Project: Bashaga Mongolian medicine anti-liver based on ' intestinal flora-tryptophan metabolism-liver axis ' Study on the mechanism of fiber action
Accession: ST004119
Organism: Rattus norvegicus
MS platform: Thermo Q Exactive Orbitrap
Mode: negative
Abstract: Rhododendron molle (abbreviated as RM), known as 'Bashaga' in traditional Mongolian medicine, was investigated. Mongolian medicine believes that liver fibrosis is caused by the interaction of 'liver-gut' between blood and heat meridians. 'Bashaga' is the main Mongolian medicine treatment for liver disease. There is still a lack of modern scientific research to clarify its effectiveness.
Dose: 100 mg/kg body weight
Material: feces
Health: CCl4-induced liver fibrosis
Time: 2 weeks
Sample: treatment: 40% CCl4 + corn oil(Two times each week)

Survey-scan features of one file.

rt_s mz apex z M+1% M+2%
643 295.9222 6.5e4 - - -
643 321.0431 6.1e4 - - -
643 116.8929 5.6e4 - - -
643 157.0107 4.9e4 - - -
645 163.1107 5.4e5 - - -
645 454.2261 2.6e5 - - -
645 438.1201 1.3e5 - - -
645 475.2517 1.3e5 - - -
645 253.1441 1.2e5 - - -
645 509.3300 5.5e4 - - -
645 351.1475 3.8e4 - - -
645 487.2724 3.5e4 - - -
645 310.8414 3.0e4 - - -
647 285.2432 3.7e5 1 24 -
647 265.9504 1.1e5 - - -
647 115.9150 1.1e5 - - -
647 471.3474 8.7e4 - - -
647 254.9884 7.7e4 - - -
647 519.0719 6.3e4 - - -
649 101.9323 3.0e5 - - -
649 299.2588 2.4e5 - - -
649 355.3211 1.3e5 1 28 -
649 526.2261 1.0e5 - - -
649 401.1629 9.8e4 - - -
649 795.5574 7.7e4 - - -
649 511.2742 7.3e4 - - -
649 418.9149 4.4e4 - - -
649 761.5194 3.9e4 - - -
651 132.8665 3.7e5 - - -
651 352.2853 3.1e5 1 19 -
651 488.1355 2.0e5 - - -
651 134.8637 1.6e5 - - -
651 389.3059 1.2e5 - - -
651 303.2327 1.0e5 - - -
651 136.8619 8.1e4 - - -
651 611.4875 7.6e4 - - -
651 157.9696 6.0e4 - - -
651 233.0063 3.9e4 - - -
651 348.9621 3.5e4 - - -
653 461.3633 2.1e5 - - -
653 477.2934 9.4e4 - - -
653 121.9427 7.8e4 - - -
653 422.1319 6.7e4 - - -
653 527.3043 5.8e4 - - -
653 115.8869 5.8e4 - - -
653 185.9678 5.7e4 - - -
653 541.3194 5.3e4 - - -
653 331.9721 5.2e4 - - -
653 213.0145 4.7e4 - - -
653 331.0247 4.5e4 - - -
653 323.9089 4.3e4 - - -
653 116.8942 4.2e4 - - -
653 273.0380 4.1e4 - - -
656 339.1476 3.6e5 - - -
656 492.2418 2.9e5 1 39 -
656 386.2731 2.7e5 - - -
656 460.3040 1.2e5 - - -
656 534.3579 1.0e5 - - -
656 197.9624 9.4e4 - - -
656 461.3267 9.4e4 - - -
656 363.9869 8.0e4 - - -
656 129.0122 7.8e4 - - -
656 404.3168 6.3e4 - - -
656 438.9319 5.1e4 - - -
656 585.4146 4.7e4 - - -
658 119.9456 2.1e5 - - -
658 589.4469 1.9e5 1 48 -
658 279.0091 1.3e5 - - -
658 481.2613 1.1e5 - - -
658 439.2460 7.4e4 - - -
658 803.5140 7.1e4 - - -
658 178.8389 5.9e4 - - -
660 381.3370 4.9e5 1 24 -
660 455.3158 4.7e5 1 43 -
660 453.3945 4.4e5 1 33 -
660 514.1507 2.7e5 - - -
660 671.4369 2.1e5 1 44 -
660 663.3560 2.0e5 1 57 -
660 115.9150 1.9e5 - - -
660 715.4626 1.7e5 1 51 -
660 553.3195 1.4e5 1 48 -
660 370.9440 1.2e5 - - -
660 116.9233 1.0e5 - - -
660 346.9965 1.0e5 - - -
660 759.4873 1.0e5 - - -
660 137.0092 9.8e4 - - -
660 523.3045 8.9e4 - - -
660 521.3819 8.3e4 - - -
660 377.2724 7.5e4 - - -
660 449.3246 6.9e4 - - -
660 115.8855 6.8e4 - - -
660 202.9280 6.3e4 - - -
660 587.4991 6.1e4 - - -
660 115.9267 5.0e4 - - -
660 134.8876 4.1e4 - - -
660 661.5248 3.1e4 - - -
660 533.2917 3.1e4 - - -
662 631.5258 5.0e5 1 45 -
662 248.9600 4.0e5 - - -
662 395.1525 3.9e5 - - -
662 455.2099 3.9e5 - - -
662 195.9966 3.8e5 - - -
662 566.3537 3.5e5 - - -
662 181.0707 2.8e5 - - -
662 316.9473 2.8e5 - - -
662 142.9277 2.6e5 - - -
662 285.9666 2.4e5 - - -
662 353.9541 2.2e5 - - -
662 279.2326 2.2e5 - - -
662 180.9720 2.1e5 - - -
662 115.9158 2.0e5 - - -
662 627.4102 1.9e5 1 35 -
662 160.9343 1.8e5 - - -
662 231.9311 1.7e5 - - -
662 384.9349 1.7e5 - - -
662 146.9205 1.7e5 - - -
662 328.0517 1.7e5 - - -
662 411.2205 1.6e5 - - -
662 356.0465 1.6e5 - - -
662 301.0327 1.6e5 - - -
662 194.9049 1.6e5 - - -
662 209.0659 1.4e5 - - -
662 583.3839 1.4e5 - - -
662 602.2393 1.4e5 - - -
662 176.8423 1.3e5 - - -
662 466.1657 1.3e5 - - -
662 431.1921 1.3e5 - - -
662 333.9379 1.3e5 - - -
662 605.4775 1.2e5 - - -
662 329.0278 1.2e5 - - -
662 609.4720 1.2e5 - - -
662 237.0611 1.1e5 - - -
662 408.1607 1.1e5 - - -
662 263.9848 1.0e5 - - -
662 462.1410 1.0e5 - - -
662 760.5179 9.6e4 - - -
662 421.9413 9.5e4 - - -
662 149.0093 9.4e4 - - -
662 452.9224 8.7e4 - - -
662 180.8391 8.3e4 - - -
662 587.4308 8.2e4 - - -
662 180.9993 7.8e4 - - -
662 613.4431 7.7e4 - - -
662 300.0569 7.2e4 - - -
662 762.5325 6.9e4 - - -
662 604.5066 6.7e4 - - -
662 469.9124 6.2e4 - - -
662 100.9243 6.1e4 - - -
662 153.0043 3.5e4 - - -
662 537.8998 3.4e4 - - -
662 538.3716 3.2e4 - - -
662 137.9655 3.2e4 - - -
662 396.8904 3.1e4 - - -
664 531.2413 3.5e5 - - -
664 575.2677 3.4e5 1 51 -
664 499.3070 1.6e5 - - -
664 178.8423 1.1e5 - - -
664 115.9526 9.3e4 - - -
664 116.9306 9.2e4 - - -
664 511.3070 7.5e4 - - -
664 467.3272 6.8e4 - - -
664 466.1392 5.5e4 - - -
664 134.9205 5.3e4 - - -
664 159.9379 4.7e4 - - -
664 495.3147 4.6e4 - - -
664 116.9327 4.5e4 - - -
666 475.3789 1.0e5 - - -
666 118.8983 9.3e4 - - -
666 473.3630 8.9e4 - - -
666 543.3322 8.3e4 - - -
666 458.2944 6.5e4 - - -
668 417.3372 3.7e5 1 22 -
668 454.2264 3.0e5 - - -
668 383.3165 1.1e5 1 25 -
668 463.3425 5.9e4 - - -
668 593.4681 5.6e4 - - -
668 532.9248 5.5e4 - - -
668 524.3583 5.5e4 - - -
670 299.2587 2.8e5 - - -
670 365.2362 1.8e5 - - -
670 367.9178 8.4e4 - - -
670 128.9273 6.0e4 - - -
670 452.3159 6.0e4 - - -
670 116.0340 4.4e4 - - -
670 475.2862 3.9e4 - - -
673 350.9279 8.9e4 - - -
673 310.8414 6.5e4 - - -
673 214.9527 6.3e4 - - -
673 282.9405 6.3e4 - - -
673 204.9237 5.1e4 - - -
673 376.8527 4.3e4 - - -
673 207.1017 3.8e4 - - -
675 521.2936 2.0e5 1 27 -
675 461.3633 1.1e5 - - -
675 439.3788 9.9e4 - - -
675 387.9342 8.0e4 - - -
675 435.9049 5.9e4 - - -
675 437.2358 5.1e4 - - -
675 418.9153 4.5e4 - - -
675 761.5190 4.4e4 - - -
675 614.4471 4.4e4 - - -
675 633.5311 4.4e4 - - -
675 539.3041 4.1e4 - - -
675 340.8988 3.8e4 - - -
675 257.8461 3.8e4 - - -
677 591.4625 3.8e5 1 50 -
677 614.5356 2.5e5 1 44 -
677 412.2886 1.4e5 - - -
677 452.8956 6.3e4 - - -
677 102.9364 4.6e4 - - -
677 654.4568 4.3e4 - - -
679 549.3638 2.8e5 - - -
679 566.3539 1.4e5 - - -
679 271.9787 9.9e4 - - -
679 367.2639 9.5e4 - - -
679 266.9843 5.8e4 - - -
679 691.3868 4.5e4 - - -
679 289.9020 4.1e4 - - -
679 409.3319 4.0e4 - - -
679 676.4398 4.0e4 - - -
679 698.4204 3.9e4 - - -
679 212.9101 3.9e4 - - -
679 352.9053 3.6e4 - - -
681 313.2382 5.0e5 - - -
681 405.1734 4.8e5 1 27 -
681 222.8401 3.0e5 - - -
681 146.9205 1.5e5 - - -
681 304.9367 1.1e5 - - -
681 271.2277 1.0e5 - - -
681 490.1511 7.9e4 - - -
681 314.8344 5.3e4 - - -
681 130.0398 4.0e4 - - -
683 137.0231 1.6e5 - - -
683 284.8409 1.5e5 - - -
683 415.3217 5.5e4 - - -
683 199.9108 4.9e4 - - -
683 440.3822 4.1e4 - - -
683 397.8131 3.9e4 - - -
683 477.2675 3.7e4 - - -
685 463.3426 4.8e5 1 33 -
685 517.2623 1.8e5 - - -
685 485.3243 1.7e5 - - -
685 313.8360 1.6e5 - - -
685 324.2540 1.3e5 - - -
685 602.2391 9.5e4 - - -
685 223.8402 8.6e4 - - -
685 238.8351 6.0e4 - - -
685 523.3090 4.3e4 - - -
685 338.7605 3.8e4 - - -
685 426.8009 3.7e4 - - -
685 493.2945 3.5e4 - - -
688 323.8129 1.2e5 - - -
688 443.3149 8.8e4 - - -
688 519.2779 4.9e4 - - -
690 135.9697 5.1e5 - - -
690 198.8635 2.0e5 - - -
690 399.8556 1.2e5 - - -
690 453.2945 1.2e5 - - -
690 431.3121 1.2e5 - - -
690 480.2419 1.1e5 1 39 -
690 202.9054 9.6e4 - - -
690 408.7905 8.0e4 - - -
690 459.8569 5.8e4 - - -
690 748.9294 5.7e4 - - -
690 429.3368 4.9e4 - - -
690 285.8412 4.4e4 - - -
690 654.7877 4.3e4 - - -
692 314.8784 1.9e5 1 7 -
692 468.2417 1.8e5 - - -
692 295.9223 6.3e4 - - -
692 382.9424 3.8e4 - - -
692 144.9281 3.4e4 - - -
692 493.7682 3.2e4 - - -
692 231.8991 3.1e4 - - -
694 456.8387 1.6e5 - - -
694 202.8565 1.0e5 - - -
694 199.8501 1.0e5 1 20 -
694 244.8483 6.5e4 - - -
694 227.9060 5.3e4 - - -
694 700.9050 3.5e4 - - -
696 201.8581 4.5e5 - - -
696 530.3092 2.0e5 - - -
696 153.8674 1.4e5 - - -
696 286.8834 1.3e5 - - -
696 365.9024 1.1e5 - - -
696 253.7933 1.1e5 - - -
696 255.7906 1.0e5 - - -
696 155.8644 9.4e4 - - -
696 374.8792 6.8e4 - - -
696 134.8879 6.3e4 - - -
696 496.2816 3.6e4 - - -
698 545.2568 4.1e5 - - -
698 236.8165 2.9e5 - - -
698 115.9150 2.2e5 - - -
698 197.8071 1.9e5 - - -
698 399.1840 1.8e5 - - -
698 499.3098 1.8e5 1 35 -
698 332.9317 1.8e5 - - -
698 118.8983 1.7e5 - - -
698 159.9178 1.6e5 - - -
698 138.8888 1.5e5 - - -
698 235.8194 1.5e5 - - -
698 218.8243 1.1e5 - - -
698 195.8100 1.1e5 - - -
698 180.8412 1.1e5 - - -
698 180.9993 1.0e5 - - -
698 480.2866 1.0e5 - - -
698 232.8249 8.5e4 - - -
698 120.8952 8.2e4 - - -
698 117.0179 6.8e4 - - -
698 199.8041 6.8e4 - - -
698 626.7929 6.7e4 - - -
698 220.8215 6.5e4 - - -
698 461.3269 6.4e4 - - -
698 245.0023 5.8e4 - - -
698 102.9365 5.3e4 - - -
701 431.1891 4.5e5 1 23 -
701 527.2829 3.1e5 - - -
701 216.8797 1.8e5 - - -
701 596.2868 1.2e5 - - -
701 194.9051 1.1e5 - - -
701 218.8759 1.1e5 - - -
701 691.3861 8.0e4 - - -
701 355.3216 6.4e4 - - -
701 237.8166 3.4e4 - - -
703 497.2937 3.7e5 1 29 -
703 353.1633 3.5e5 - - -
703 160.0239 3.2e5 - - -
703 491.3120 2.8e5 - - -
703 395.3355 2.1e5 - - -
703 133.9223 1.8e5 - - -
703 132.8666 1.5e5 - - -
703 177.9075 1.2e5 - - -
703 259.9502 1.1e5 - - -
703 186.9105 1.0e5 - - -
703 149.0093 7.1e4 - - -
703 161.9096 6.8e4 - - -
703 477.3042 6.0e4 - - -
703 535.2721 5.4e4 - - -
703 115.9262 4.6e4 - - -
703 160.9344 3.6e4 - - -
703 295.2276 3.3e4 - - -
703 115.9328 3.0e4 - - -
703 764.8998 2.9e4 - - -
705 457.3278 4.4e5 1 25 -
705 142.9277 3.4e5 - - -
705 150.8883 2.0e5 - - -
705 371.8608 1.8e5 - - -
705 495.2782 1.4e5 - - -
705 178.8427 1.4e5 - - -
705 176.8423 1.2e5 - - -
705 163.9109 1.2e5 - - -
705 204.9312 1.1e5 - - -
705 130.9277 9.0e4 - - -
705 202.9281 8.5e4 - - -
705 216.9440 7.5e4 - - -
705 152.8854 7.1e4 - - -
705 178.8392 6.2e4 - - -
705 158.9380 5.9e4 - - -
705 163.9167 5.9e4 - - -
705 228.9440 5.4e4 - - -
705 134.9353 4.4e4 - - -
707 541.8158 1.3e5 - - -
707 611.8879 5.9e4 - - -
707 200.9538 5.8e4 - - -
707 268.7788 4.9e4 - - -
707 550.2810 4.8e4 - - -
707 270.7780 4.6e4 - - -
707 544.8346 3.2e4 - - -
709 465.3579 2.4e5 - - -
709 115.8858 8.6e4 - - -
709 425.3058 5.9e4 - - -
711 482.3483 2.7e5 - - -
711 519.2776 2.6e5 - - -
711 479.3096 1.3e5 - - -
711 711.7701 4.7e4 - - -
713 445.3683 2.1e5 - - -
713 508.3638 1.6e5 - - -
713 134.8637 1.1e5 - - -
713 115.8867 8.3e4 - - -
713 339.1994 7.9e4 - - -
713 523.3093 6.9e4 - - -
713 587.4658 5.4e4 - - -
715 587.4995 3.5e5 1 39 -
715 379.1788 3.4e5 - - -
715 102.9306 2.4e5 - - -
715 115.9152 2.3e5 - - -
715 573.4520 2.2e5 1 55 -
715 545.2933 2.2e5 1 58 -
715 539.3040 2.1e5 - - -
715 115.9227 2.0e5 - - -
715 481.2990 2.0e5 1 30 -
715 507.3145 1.3e5 - - -
715 540.3062 1.3e5 - - -
715 598.5154 1.2e5 - - -
715 691.3874 1.2e5 - - -
715 636.4476 1.1e5 - - -
715 652.4411 1.0e5 - - -
715 464.1566 9.8e4 - - -
715 590.4496 9.5e4 - - -
